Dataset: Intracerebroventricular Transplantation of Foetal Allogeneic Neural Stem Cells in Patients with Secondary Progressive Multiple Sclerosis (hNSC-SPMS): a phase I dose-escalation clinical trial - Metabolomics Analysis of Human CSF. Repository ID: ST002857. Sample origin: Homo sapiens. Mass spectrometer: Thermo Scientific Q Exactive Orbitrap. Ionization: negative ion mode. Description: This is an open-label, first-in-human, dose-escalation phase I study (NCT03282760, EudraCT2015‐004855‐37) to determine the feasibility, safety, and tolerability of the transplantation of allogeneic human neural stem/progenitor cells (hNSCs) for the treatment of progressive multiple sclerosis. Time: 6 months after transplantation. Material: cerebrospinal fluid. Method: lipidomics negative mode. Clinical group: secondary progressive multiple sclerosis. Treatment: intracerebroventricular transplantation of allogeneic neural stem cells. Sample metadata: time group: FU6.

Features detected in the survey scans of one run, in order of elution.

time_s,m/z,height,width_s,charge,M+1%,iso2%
50,508.1209,9.6e3,17,-,-,-
50,299.1514,9.0e3,4,-,-,-
50,187.0618,8.7e3,9,-,-,-
51,161.8931,3.7e4,42,-,-,-
51,264.9520,1.7e4,44,-,-,-
51,246.1357,8.8e3,9,-,-,-
51,329.9405,8.6e3,3,-,-,-
51,129.0545,8.5e3,10,-,-,-
51,133.0508,9.1e3,6,-,-,-
51,285.1359,8.6e3,8,-,-,-
51,146.0350,8.4e3,2,-,-,-
51,307.9586,8.1e3,4,-,-,-
51,211.0460,7.6e3,2,-,-,-
51,162.8925,8.3e4,52,-,-,-
51,301.0602,1.4e4,6,-,-,-
51,168.9985,1.1e4,7,-,-,-
51,213.0778,8.2e3,4,-,-,-
52,257.2395,1.0e4,17,-,-,-
52,271.1665,9.5e3,10,-,-,-
52,183.0667,9.2e3,5,-,-,-
52,288.1820,7.2e3,4,-,-,-
53,177.0771,3.5e4,34,-,-,-
53,157.0510,2.0e4,39,-,-,-
53,185.1288,1.1e4,29,-,-,-
53,303.1829,9.9e3,13,-,-,-
53,232.1553,1.0e4,13,-,-,-
53,164.0901,8.2e3,5,-,-,-
53,277.1309,7.2e3,4,-,-,-
54,291.1829,8.6e3,4,-,-,-
54,298.1774,7.8e3,11,-,-,-
54,202.9029,1.6e4,33,-,-,-
54,571.1116,1.3e4,22,-,-,-
54,524.1353,9.8e3,4,-,-,-
54,201.1239,8.2e3,8,-,-,-
55,242.0561,7.7e3,4,-,-,-
55,143.0452,6.8e4,43,-,-,-
55,231.1345,1.6e4,37,-,-,-
55,271.2282,9.4e3,4,-,-,-
55,229.1189,9.2e3,3,-,-,-
55,307.9586,8.2e3,6,-,-,-
56,272.1408,9.8e3,19,-,-,-
56,230.0934,9.5e3,7,-,-,-
56,225.0617,6.3e3,2,-,-,-
56,277.1560,9.5e3,9,-,-,-
56,595.1008,9.5e3,8,-,-,-
56,308.1983,7.9e3,3,-,-,-
56,242.1045,7.6e3,3,-,-,-
56,293.1762,1.1e4,6,-,-,-
56,207.0882,9.4e3,10,-,-,-
56,288.1468,8.6e3,9,-,-,-
57,240.8707,1.2e4,17,-,-,-
57,320.1981,9.5e3,13,-,-,-
57,203.1185,7.8e3,2,-,-,-
57,153.1023,9.4e4,45,-,-,-
57,237.8710,8.3e3,3,-,-,-
58,239.1287,8.6e3,4,-,-,-
58,258.1249,8.6e3,4,-,-,-
58,265.1310,9.3e3,3,-,-,-
58,319.1777,8.6e3,5,-,-,-
58,372.0661,8.0e3,3,-,-,-
59,595.1214,1.1e4,33,-,-,-
59,253.1196,8.3e3,7,-,-,-
59,194.0817,7.6e3,7,-,-,-
59,231.1137,9.7e3,13,-,-,-
59,136.0393,8.8e3,5,-,-,-
59,313.1773,7.5e3,3,-,-,-
59,184.0095,1.7e4,46,-,-,-
59,142.0498,1.1e4,8,-,-,-
59,238.8917,8.1e3,5,-,-,-
59,208.9498,8.0e3,6,-,-,-
59,226.1084,7.9e3,7,-,-,-
59,213.0778,7.1e3,2,-,-,-
60,237.9924,1.0e4,17,-,-,-
60,522.0833,9.3e3,11,-,-,-
60,149.0598,8.2e3,4,-,-,-
60,284.1700,8.0e3,6,-,-,-
60,238.8701,7.8e3,5,-,-,-
60,225.1604,1.7e4,37,-,-,-
60,230.1298,8.1e3,10,-,-,-
61,195.1385,1.2e4,5,-,-,-
61,294.1463,1.0e4,16,-,-,-
61,271.2282,9.0e3,4,-,-,-
61,183.1383,7.4e3,3,-,-,-
61,128.0341,7.3e3,12,-,-,-
61,223.1335,2.1e4,7,-,-,-
61,377.0584,2.1e4,6,-,-,-
61,255.0547,1.3e4,6,-,-,-
61,194.9812,1.1e4,17,-,-,-
61,466.1115,8.6e3,5,-,-,-
62,238.9897,1.3e4,19,-,-,-
62,441.0176,1.1e4,23,-,-,-
62,244.1554,9.3e3,11,-,-,-
62,179.0706,8.4e3,4,-,-,-
62,197.1178,7.4e3,3,-,-,-
63,214.1084,7.9e3,4,-,-,-
63,425.0405,1.3e4,25,-,-,-
63,129.0545,7.0e3,4,-,-,-
63,361.0126,1.0e4,7,-,-,-
63,367.0293,9.6e3,3,-,-,-
63,524.1354,9.1e3,5,-,-,-
64,232.1201,8.8e3,3,-,-,-
64,140.0706,7.5e4,45,-,-,-
64,211.1084,6.0e4,64,-,-,-
64,226.1444,1.9e4,39,-,-,-
64,267.1354,1.3e4,34,-,-,-
64,150.0743,9.2e3,16,-,-,-
65,173.0923,1.0e4,8,-,-,-
65,194.1294,8.4e3,3,-,-,-
65,211.1336,1.1e4,11,-,-,-
65,209.0667,9.4e3,15,-,-,-
65,154.1057,9.3e3,29,-,-,-
65,199.0977,8.4e3,7,-,-,-
66,159.0139,3.5e4,60,-,-,-
66,241.1557,2.3e4,40,-,-,-
66,301.0057,1.8e4,7,-,-,-
66,286.1665,1.5e4,37,-,-,-
66,187.0976,1.0e4,26,-,-,-
66,169.0860,9.1e3,20,-,-,-
66,156.9899,1.2e4,8,-,-,-
66,188.0099,1.0e4,14,-,-,-
66,163.0868,9.1e4,63,-,-,-
66,238.6764,7.6e4,3,-,-,-
66,239.4462,7.5e4,2,-,-,-
66,308.1619,2.0e4,25,-,-,-
66,216.1236,1.9e4,52,-,-,-
66,159.0555,1.9e4,20,-,-,-
66,322.1775,1.7e4,13,-,-,-
66,201.9038,1.6e4,44,-,-,-
66,182.1179,1.4e4,12,-,-,-
66,200.1732,1.4e4,10,-,-,-
66,146.0813,1.1e4,35,-,-,-
67,209.1289,7.0e4,115,-,-,-
67,250.1559,4.2e4,13,-,-,-
67,148.0758,4.1e4,41,-,-,-
67,253.1555,2.5e4,44,-,-,-
67,403.0530,2.5e4,6,-,-,-
67,177.0662,2.3e4,66,-,-,-
67,189.1025,2.1e4,59,-,-,-
67,305.0315,1.9e4,3,-,-,-
67,257.1509,1.8e4,36,-,-,-
67,245.1508,1.7e4,12,-,-,-
67,299.0512,1.6e4,2,-,-,-
67,189.1239,1.2e4,22,-,-,-
67,158.1256,9.2e3,4,-,-,-
67,129.0909,7.9e3,2,-,-,-
67,129.0545,6.4e3,2,-,-,-
67,149.0709,9.1e4,13,-,-,-
67,208.1086,5.4e4,45,-,-,-
67,185.0924,3.1e4,11,-,-,-
67,192.9806,2.8e4,5,-,-,-
67,214.1445,2.4e4,6,-,-,-
67,400.9448,2.0e4,7,-,-,-
67,280.1668,2.0e4,40,-,-,-
67,376.9878,1.7e4,4,-,-,-
67,200.1284,1.6e4,34,-,-,-
67,322.0627,1.5e4,4,-,-,-
67,178.0867,1.1e4,33,-,-,-
67,158.0352,1.1e4,34,-,-,-
67,184.1166,1.1e4,19,-,-,-
67,190.0620,1.0e4,2,-,-,-
68,174.9916,4.4e4,47,-,-,-
68,239.4426,4.2e4,2,-,-,-
68,744.1407,2.6e4,43,-,-,-
68,275.1145,2.4e4,30,-,-,-
68,238.9569,2.1e4,3,-,-,-
68,168.1134,2.0e4,41,-,-,-
68,225.7569,1.9e4,2,-,-,-
68,239.1633,1.9e4,16,-,-,-
68,255.1716,1.6e4,37,-,-,-
68,298.1770,1.3e4,11,-,-,-
68,142.0497,1.1e4,2,-,-,-
68,143.0451,8.6e4,12,-,-,-
68,222.9328,5.4e4,7,-,-,-
68,220.9954,4.2e4,61,-,-,-
68,201.1030,1.6e4,6,-,-,-
68,176.0919,1.6e4,3,-,-,-
68,398.9440,1.6e4,3,-,-,-
68,173.1175,1.5e4,29,-,-,-
68,318.9948,1.4e4,11,-,-,-
68,191.1009,1.2e4,7,-,-,-
68,151.0866,5.2e4,53,-,-,-
68,171.0191,2.1e4,19,-,-,-
68,143.9903,1.7e4,12,-,-,-
68,218.9988,1.7e4,7,-,-,-
68,203.9043,1.5e4,7,-,-,-
68,135.0440,1.4e4,40,-,-,-
68,170.0715,1.2e4,17,-,-,-
68,130.0860,9.5e3,5,-,-,-
69,294.1825,1.4e4,42,-,-,-
69,153.1022,8.9e4,3,-,-,-
69,745.1382,2.8e4,6,-,-,-
69,242.1396,2.0e4,9,-,-,-
69,264.1717,2.0e4,16,-,-,-
69,160.9345,1.5e4,10,-,-,-
69,138.0743,1.2e4,25,-,-,-
69,164.0819,9.1e4,25,-,-,-
69,218.1291,2.0e4,11,-,-,-
69,274.1565,1.8e4,11,-,-,-
69,222.3182,1.7e4,4,-,-,-
69,212.0750,1.3e4,11,-,-,-
